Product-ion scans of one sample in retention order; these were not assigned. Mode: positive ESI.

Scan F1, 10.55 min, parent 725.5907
87.045 92
337.103 56
495.267 62
685.438 999
686.440 313
687.441 80
705.468 123
706.155 379
706.486 472
706.822 325
707.166 94
721.817 53
722.515 70
722.600 108
723.158 55
723.456 52
723.574 126
725.590 818

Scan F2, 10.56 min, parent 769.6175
101.072 18
111.114 12
242.286 17
283.276 26
284.263 16
285.274 17
370.264 16
487.305 14
525.352 13
706.494 11
745.006 11
753.520 14
765.661 26
766.678 23
767.595 62
767.781 11
767.877 31
769.619 999

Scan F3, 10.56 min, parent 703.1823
81.032 556
87.044 648
99.081 668
117.092 999
233.175 516
273.186 540
325.220 712
331.214 606
365.138 965
389.253 699
409.268 889
438.288 763
447.292 764
467.311 811
505.336 683
525.354 657
621.415 662
679.463 780

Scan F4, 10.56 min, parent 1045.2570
87.044 213
99.078 105
175.130 116
390.254 80
447.293 109
563.377 83
621.421 190
679.457 188
680.470 83
737.507 128
795.548 90
853.582 109
911.623 155
969.671 112
1023.711 102
1027.698 80
1042.781 83
1045.251 999

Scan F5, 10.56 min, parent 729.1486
685.435 923
686.444 834
687.448 219
706.150 663
706.424 68
706.487 885
706.819 584
707.153 348
707.493 177
725.166 167
725.499 203
725.593 999
725.840 125
726.022 102
726.171 105
726.594 633
727.477 366
727.600 222

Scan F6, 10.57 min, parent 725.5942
87.044 55
157.120 44
553.345 44
663.454 54
685.436 682
686.441 401
687.445 85
706.152 485
706.489 593
706.816 304
707.156 96
707.489 74
721.515 46
722.514 44
723.017 69
723.527 88
723.578 115
725.592 999

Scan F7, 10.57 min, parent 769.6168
101.071 52
117.090 18
283.268 23
284.262 30
369.243 17
383.263 15
481.338 14
698.481 15
703.537 14
706.484 18
749.501 18
765.577 27
765.662 14
766.544 13
766.607 45
767.589 44
768.034 16
769.615 999

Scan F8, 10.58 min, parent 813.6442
87.044 23
283.262 29
284.267 23
285.265 21
337.108 16
557.410 21
678.454 17
706.148 16
706.489 18
809.676 27
810.538 22
810.688 21
811.458 22
811.565 21
811.613 39
811.653 29
812.059 40
813.645 999

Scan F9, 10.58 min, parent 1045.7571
87.044 125
99.080 155
117.095 87
233.177 87
447.291 88
563.373 152
564.388 96
621.414 160
679.461 256
737.505 141
795.548 191
853.591 206
911.635 237
912.636 93
969.668 131
1043.282 107
1044.213 144
1045.756 999

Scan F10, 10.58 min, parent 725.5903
81.031 32
312.958 27
516.018 28
591.363 33
685.438 681
686.441 246
687.438 71
705.806 30
706.151 218
706.488 308
706.819 195
707.143 90
722.570 40
722.610 37
723.150 36
723.547 57
723.601 50
725.591 999

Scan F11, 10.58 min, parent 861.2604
496.350 63
554.371 94
679.461 57
795.538 68
802.884 62
803.220 153
803.565 183
803.881 56
853.590 58
857.668 593
858.067 62
858.564 77
858.672 356
859.282 115
859.527 64
859.620 231
859.665 191
861.265 999

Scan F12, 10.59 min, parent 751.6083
117.089 47
335.231 75
389.250 57
465.368 50
621.418 77
706.159 252
706.486 150
706.805 156
733.525 65
748.162 134
748.515 286
748.596 142
748.820 75
749.190 70
749.500 419
749.587 80
749.842 468
751.607 999

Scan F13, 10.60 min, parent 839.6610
87.042 38
101.070 24
175.129 32
309.276 64
310.283 45
507.415 28
706.162 25
821.076 29
822.249 25
835.580 64
836.079 38
836.589 34
837.263 28
837.540 33
837.615 38
837.669 55
838.087 25
839.658 999

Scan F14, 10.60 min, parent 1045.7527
99.079 45
117.092 95
389.255 53
447.290 52
563.377 78
621.420 47
679.462 121
680.476 50
737.505 155
795.550 145
853.594 69
911.625 83
969.685 79
970.673 82
1042.766 72
1043.276 100
1044.235 78
1045.753 999

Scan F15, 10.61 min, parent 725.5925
87.045 42
117.093 50
545.358 46
685.440 643
686.441 247
687.448 93
706.150 422
706.440 50
706.490 418
706.820 268
707.154 102
707.491 80
722.594 51
723.177 51
723.570 148
723.636 42
723.846 57
725.591 999

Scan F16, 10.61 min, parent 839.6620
87.042 35
309.278 27
325.885 21
406.301 19
623.705 19
664.627 27
706.138 30
706.499 61
706.811 19
821.561 24
821.896 33
835.698 30
836.552 36
836.708 63
837.566 25
837.643 59
837.737 35
839.660 999

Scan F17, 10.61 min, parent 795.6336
117.092 122
118.099 51
175.135 133
233.174 89
244.165 60
409.270 67
429.274 53
438.791 67
467.306 63
496.327 112
525.349 104
525.858 81
554.369 68
583.399 57
737.501 52
792.045 63
793.503 217
795.633 999

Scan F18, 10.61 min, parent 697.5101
99.079 673
117.090 676
175.135 605
186.127 698
247.831 655
267.180 999
305.870 839
387.252 559
389.258 562
409.268 645
438.289 673
447.300 501
467.307 728
496.330 790
505.334 725
525.357 602
563.373 772
583.397 559

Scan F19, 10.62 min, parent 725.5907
87.044 30
337.104 32
663.451 39
677.448 29
685.434 316
686.438 165
706.151 351
706.487 421
706.823 261
707.155 71
707.492 39
723.149 32
723.184 39
723.500 69
723.579 62
723.619 31
723.832 52
725.590 999

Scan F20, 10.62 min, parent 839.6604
101.070 34
258.165 22
309.278 41
485.983 21
664.626 35
706.151 27
706.484 36
706.819 58
835.591 22
835.694 36
836.690 31
836.738 21
837.064 22
837.559 29
837.626 40
837.668 26
837.919 25
839.660 999

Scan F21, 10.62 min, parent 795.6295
99.080 85
117.091 86
175.132 77
186.121 84
215.142 69
389.249 63
438.285 103
447.292 73
467.307 163
496.330 124
505.334 86
554.877 69
583.408 67
621.419 85
737.509 72
793.495 280
793.623 87
795.634 999

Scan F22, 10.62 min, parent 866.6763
87.046 84
117.089 144
553.459 63
579.345 80
581.419 94
795.648 78
802.885 128
849.951 59
862.273 191
862.599 180
862.930 77
863.502 94
863.603 185
863.667 117
864.435 73
864.577 102
864.687 86
866.667 999

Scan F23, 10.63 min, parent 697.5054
99.081 532
117.091 956
175.132 481
186.127 696
247.834 601
273.188 619
305.869 475
313.201 510
389.251 587
409.266 867
438.292 710
447.290 999
467.307 799
467.812 524
505.336 607
525.353 498
621.421 510
679.459 527

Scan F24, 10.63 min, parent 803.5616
99.080 34
117.090 38
175.130 23
283.265 23
325.220 23
363.906 21
409.267 22
438.288 38
467.307 22
496.331 27
496.834 25
525.349 32
554.366 24
795.544 44
801.239 165
801.570 218
801.901 145
803.558 999

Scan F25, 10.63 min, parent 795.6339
101.096 70
117.090 106
175.131 111
186.121 59
267.183 70
363.909 91
389.253 67
438.293 105
447.291 105
467.311 87
496.329 90
525.352 57
525.850 73
621.415 67
679.462 80
792.039 61
793.497 309
795.631 999

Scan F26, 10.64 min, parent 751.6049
331.212 76
365.135 60
367.229 62
674.568 56
706.147 157
706.479 141
706.809 123
707.162 71
725.489 56
747.600 62
748.489 75
748.574 86
749.010 63
749.510 221
749.594 174
749.647 59
749.835 185
751.603 999

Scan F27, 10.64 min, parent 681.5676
337.105 379
338.106 68
365.136 999
366.140 177
678.415 51
681.565 318

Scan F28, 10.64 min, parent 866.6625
207.213 71
315.870 68
580.405 68
587.361 68
702.491 74
706.472 77
795.514 94
796.629 76
803.217 64
817.555 66
862.267 185
862.598 285
863.128 68
863.598 206
863.671 102
864.571 64
865.072 68
866.669 999

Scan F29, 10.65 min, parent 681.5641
101.096 35
337.106 451
338.104 91
365.136 999
366.142 128
367.147 30
439.209 48
551.322 50
607.385 50
663.460 51
678.410 54
679.426 38
679.469 58
681.565 573

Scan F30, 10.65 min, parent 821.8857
329.198 80
365.142 96
417.238 84
706.150 118
707.153 71
802.893 342
803.218 305
803.560 164
803.898 102
804.229 107
818.258 136
818.592 100
819.255 111
819.550 88
819.665 84
819.901 404
820.230 300
821.891 999

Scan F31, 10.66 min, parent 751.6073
331.206 44
355.246 34
365.136 36
447.287 33
465.334 38
706.166 60
706.487 170
706.824 62
725.861 40
747.486 49
748.168 38
748.506 127
748.851 76
749.030 46
749.505 157
749.586 74
749.842 117
751.608 999

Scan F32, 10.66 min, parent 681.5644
337.105 516
338.105 110
365.138 999
366.140 178
551.337 46
663.456 57
664.449 49
678.402 73
679.464 35
679.562 89
681.565 620

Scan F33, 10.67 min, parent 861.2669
447.294 50
496.321 52
525.849 44
526.353 44
670.960 40
802.891 89
803.214 94
803.557 125
803.885 100
853.598 40
857.610 50
857.673 122
858.607 42
858.676 95
859.279 110
859.606 140
859.675 45
861.263 999

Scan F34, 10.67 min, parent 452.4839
101.068 53
102.069 58
140.065 61
157.121 89
187.035 121
217.083 73
226.958 78
251.092 53
256.259 53
300.734 73
312.329 63
337.093 53
352.351 68
393.202 56
409.026 86
435.234 63
450.212 53
452.478 999

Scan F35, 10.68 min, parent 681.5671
337.103 536
338.106 115
365.137 999
366.138 303
367.137 41
495.261 35
552.331 31
663.458 67
678.416 57
679.409 46
679.545 63
681.567 755

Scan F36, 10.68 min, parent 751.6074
117.094 40
309.277 25
337.077 23
706.832 31
725.497 28
725.823 26
726.158 27
729.473 23
746.338 31
748.504 82
748.632 27
749.030 37
749.147 22
749.500 133
749.604 81
749.657 47
749.832 127
751.608 999

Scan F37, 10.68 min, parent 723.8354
87.044 229
157.121 120
175.134 110
283.262 550
447.281 148
677.448 144
685.440 999
686.442 556
706.154 339
706.490 321
706.826 236
720.636 444
721.423 155
721.530 187
721.567 180
721.634 330
722.191 141
723.837 236

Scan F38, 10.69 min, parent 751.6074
309.281 21
706.148 42
706.493 55
706.825 48
725.497 25
725.825 23
747.498 18
747.596 20
748.151 19
748.515 75
748.585 28
748.894 19
749.161 31
749.523 92
749.609 79
749.844 141
750.034 27
751.607 999

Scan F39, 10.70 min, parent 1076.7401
87.043 55
313.198 50
371.242 55
649.419 38
706.841 42
803.210 40
989.164 42
1046.723 44
1047.740 204
1048.233 237
1048.733 68
1052.719 81
1073.244 135
1073.750 160
1074.250 142
1074.290 139
1074.762 48
1076.742 999

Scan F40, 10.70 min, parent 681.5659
337.105 388
338.109 84
365.136 999
366.138 219
664.468 34
678.406 53
679.445 51
679.549 55
681.565 788

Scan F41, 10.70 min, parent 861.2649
87.043 37
371.242 46
438.280 36
447.288 58
496.324 69
525.861 40
554.382 48
706.149 39
802.889 115
803.222 90
803.564 101
853.587 58
857.688 133
858.583 36
859.273 95
859.610 158
859.678 64
861.269 999

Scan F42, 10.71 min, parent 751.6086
310.278 20
706.156 32
706.490 50
706.822 35
707.488 20
724.822 17
725.130 19
725.491 49
726.162 45
747.604 26
748.502 68
748.612 26
748.941 21
749.171 26
749.512 75
749.607 39
749.842 100
751.607 999

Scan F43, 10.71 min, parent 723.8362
87.045 454
115.076 232
117.092 364
283.266 620
284.269 266
685.431 999
686.432 239
706.152 507
706.490 313
706.829 175
709.813 207
720.440 183
720.580 232
720.635 430
721.144 179
721.503 450
721.618 349
723.837 637

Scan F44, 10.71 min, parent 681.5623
337.043 28
337.107 462
338.107 137
365.137 910
366.141 188
495.265 39
663.449 62
678.413 93
679.426 28
679.464 45
679.503 38
679.550 56
681.565 999

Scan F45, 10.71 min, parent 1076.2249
87.045 109
88.048 34
145.085 29
261.172 26
311.056 30
366.132 27
475.279 26
1030.235 36
1047.722 58
1048.214 58
1052.727 100
1053.221 35
1053.710 55
1073.264 143
1073.743 205
1074.165 28
1074.249 128
1076.231 999

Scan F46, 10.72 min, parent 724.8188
81.031 54
87.045 214
115.074 57
117.089 83
175.135 51
215.145 49
233.173 54
283.264 75
679.475 48
685.440 275
686.439 135
706.152 115
706.490 90
706.825 93
707.153 61
721.496 68
723.166 299
724.821 999

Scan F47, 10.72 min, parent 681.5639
283.262 42
337.106 360
338.106 45
365.136 999
366.138 236
663.455 45
678.412 74
679.410 58
681.564 824

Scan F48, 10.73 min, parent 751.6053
87.044 40
101.068 16
389.255 17
706.136 27
706.482 42
725.161 39
725.500 24
725.828 39
726.502 16
748.502 54
748.578 18
748.851 22
749.509 90
749.563 29
749.605 32
749.769 23
749.848 27
751.608 999

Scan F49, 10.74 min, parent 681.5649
117.093 28
337.104 364
338.109 89
365.136 711
366.138 128
607.394 24
663.451 40
664.442 28
678.415 75
678.485 24
679.417 52
679.541 31
679.594 22
681.566 999

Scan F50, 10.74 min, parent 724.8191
81.030 49
87.044 130
99.082 45
117.090 46
247.831 43
258.163 45
283.264 116
284.264 48
438.280 43
679.464 48
685.440 211
686.439 119
706.150 80
706.483 103
721.493 48
721.636 47
723.170 214
724.820 999

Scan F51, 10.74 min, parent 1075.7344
87.043 90
117.091 59
177.113 28
200.122 60
365.144 32
539.174 27
737.496 34
795.534 27
969.642 28
1047.741 29
1048.213 32
1052.720 45
1053.212 34
1053.731 29
1073.252 118
1073.519 33
1073.755 253
1075.734 999

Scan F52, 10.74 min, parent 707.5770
81.032 124
233.175 122
247.831 151
365.135 718
366.140 188
409.269 164
438.288 128
447.294 179
505.332 215
563.375 182
621.414 160
679.461 140
704.499 188
704.834 341
705.160 120
705.488 229
705.830 188
707.582 999

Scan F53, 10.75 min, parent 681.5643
337.105 306
338.107 64
365.136 582
366.139 175
367.138 28
678.407 57
679.450 36
679.542 26
681.565 999

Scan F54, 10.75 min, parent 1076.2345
87.044 26
145.081 29
413.288 21
446.371 18
571.238 20
1047.710 19
1047.767 33
1048.230 62
1052.713 19
1053.233 38
1054.232 25
1054.737 25
1067.615 24
1073.258 135
1073.745 172
1074.172 20
1074.283 88
1076.230 999

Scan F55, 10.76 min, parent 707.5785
117.090 108
305.872 121
325.223 110
365.136 875
366.135 161
389.251 117
438.287 98
447.292 133
467.310 134
554.373 90
563.375 113
621.417 89
679.460 165
704.496 142
704.830 181
705.167 136
705.467 142
707.578 999

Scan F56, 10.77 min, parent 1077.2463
87.044 92
175.133 44
313.197 42
621.418 35
1047.716 56
1048.232 36
1048.714 33
1052.721 70
1053.220 79
1053.743 89
1073.232 161
1073.748 141
1074.257 106
1074.779 162
1075.251 120
1075.391 33
1075.730 876
1077.253 999

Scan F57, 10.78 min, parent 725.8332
87.043 34
99.080 38
117.089 48
200.123 26
233.170 37
247.830 24
306.206 28
429.284 32
505.334 24
679.454 26
685.439 100
686.432 42
706.150 26
723.173 52
723.500 104
723.840 65
724.169 89
725.830 999

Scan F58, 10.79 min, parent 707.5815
81.031 53
117.090 58
247.833 63
365.137 618
366.138 151
447.288 83
496.836 62
563.379 52
621.416 51
679.457 51
704.507 60
704.840 88
705.144 52
705.187 57
705.471 119
705.807 58
706.065 53
707.578 999

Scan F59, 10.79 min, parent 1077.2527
81.027 23
87.043 20
203.129 33
505.328 32
737.506 23
854.599 24
1046.693 40
1047.707 31
1048.215 30
1053.198 52
1073.255 29
1073.753 184
1073.847 29
1074.271 153
1074.782 154
1075.266 74
1075.727 582
1077.248 999

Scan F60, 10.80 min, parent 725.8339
81.031 22
87.045 46
99.080 24
117.092 30
175.132 20
186.125 21
267.174 24
325.219 22
389.246 20
467.311 21
685.434 78
686.437 35
706.808 22
723.167 50
723.497 61
723.841 71
724.179 103
725.834 999

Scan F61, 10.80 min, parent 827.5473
337.111 50
521.254 147
522.256 70
540.306 53
548.247 234
549.250 999
550.251 331
551.260 111
802.884 145
803.233 148
803.564 163
804.235 64
823.237 89
823.574 145
823.904 67
824.562 62
824.677 64
827.548 576

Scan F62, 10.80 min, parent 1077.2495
447.291 23
457.286 22
621.416 32
737.493 25
795.528 40
853.578 30
912.625 23
1027.695 22
1047.741 26
1052.728 39
1053.218 28
1073.267 35
1073.747 54
1074.280 137
1074.782 104
1075.276 53
1075.730 475
1077.249 999

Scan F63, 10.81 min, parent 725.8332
81.031 18
87.043 23
99.080 21
117.090 41
175.132 27
186.125 23
267.182 23
325.219 21
447.295 22
467.308 21
621.416 18
685.437 70
686.434 28
723.164 39
723.498 39
723.851 70
724.178 85
725.834 999

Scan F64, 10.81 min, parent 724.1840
99.080 361
117.091 410
175.131 292
273.183 323
283.268 365
305.871 283
325.215 339
389.251 352
409.762 299
447.297 310
467.315 328
545.367 281
563.375 366
679.463 366
685.442 826
686.446 361
706.155 284
724.187 999

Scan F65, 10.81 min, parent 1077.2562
87.044 27
200.122 18
233.177 23
621.417 24
853.580 27
969.682 33
1027.724 18
1048.749 18
1053.230 22
1073.253 42
1073.753 53
1074.286 121
1074.774 112
1075.274 59
1075.554 18
1075.602 20
1075.728 351
1077.251 999

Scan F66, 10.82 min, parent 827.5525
420.189 97
433.206 81
475.205 102
493.258 94
521.258 330
522.254 180
536.404 103
547.418 78
548.242 220
549.250 999
550.258 413
802.888 142
803.213 125
823.237 216
823.577 269
824.554 95
825.623 82
827.548 925

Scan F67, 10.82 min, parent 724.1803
81.031 382
87.045 468
99.080 352
117.091 517
175.133 470
233.174 356
273.186 335
283.262 478
305.871 373
325.219 474
438.290 356
467.307 331
496.328 303
621.416 352
679.461 303
685.436 656
686.440 349
724.181 999

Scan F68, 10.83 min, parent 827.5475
433.205 116
447.222 111
461.201 98
521.250 259
522.257 74
548.239 204
549.248 999
550.255 340
551.260 106
802.852 94
802.886 104
803.238 195
803.556 167
803.904 97
823.573 195
823.904 183
825.650 120
827.546 769

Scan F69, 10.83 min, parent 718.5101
81.031 327
117.089 294
233.174 276
244.171 276
247.832 370
273.185 294
283.261 999
380.247 294
380.752 264
389.252 624
409.270 512
409.764 266
438.288 436
447.291 380
505.333 504
525.856 294
621.412 358
715.568 269

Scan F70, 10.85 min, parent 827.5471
433.202 128
475.218 89
521.251 242
522.266 91
548.237 363
549.248 999
550.258 380
551.262 86
802.890 282
803.231 125
803.573 88
803.894 86
823.249 180
823.568 257
823.915 83
824.541 101
825.672 105
827.549 678

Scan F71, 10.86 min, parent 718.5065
87.043 526
99.081 758
117.090 935
157.121 627
175.129 510
186.128 419
215.151 469
247.833 614
283.263 999
380.248 811
389.252 607
409.269 490
438.287 593
447.297 557
496.334 657
525.358 523
554.370 439
679.463 718

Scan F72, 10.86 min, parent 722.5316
81.031 471
87.044 490
117.090 999
175.133 451
247.831 548
267.181 514
283.266 918
389.250 451
409.270 503
438.289 546
467.310 775
496.832 667
505.338 868
525.350 579
621.421 611
679.460 669
685.431 574
720.646 771

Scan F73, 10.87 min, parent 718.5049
99.081 472
117.091 999
186.124 600
247.831 673
267.174 678
273.184 441
283.264 617
380.245 600
389.253 754
409.270 728
438.288 617
447.293 754
496.326 723
505.335 781
525.350 603
563.378 659
583.395 544
621.429 508

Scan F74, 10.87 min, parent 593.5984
177.122 54
223.157 45
282.285 58
309.328 163
310.313 999
311.315 180
312.321 66
313.247 47
319.190 52
327.338 176
337.103 52
525.300 47
537.544 53
590.390 83
591.357 89
591.388 68
591.493 70
593.604 845

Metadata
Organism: Homo sapiens
MS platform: maXis
This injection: material: feces
Project: Danone fermentation study
Accession: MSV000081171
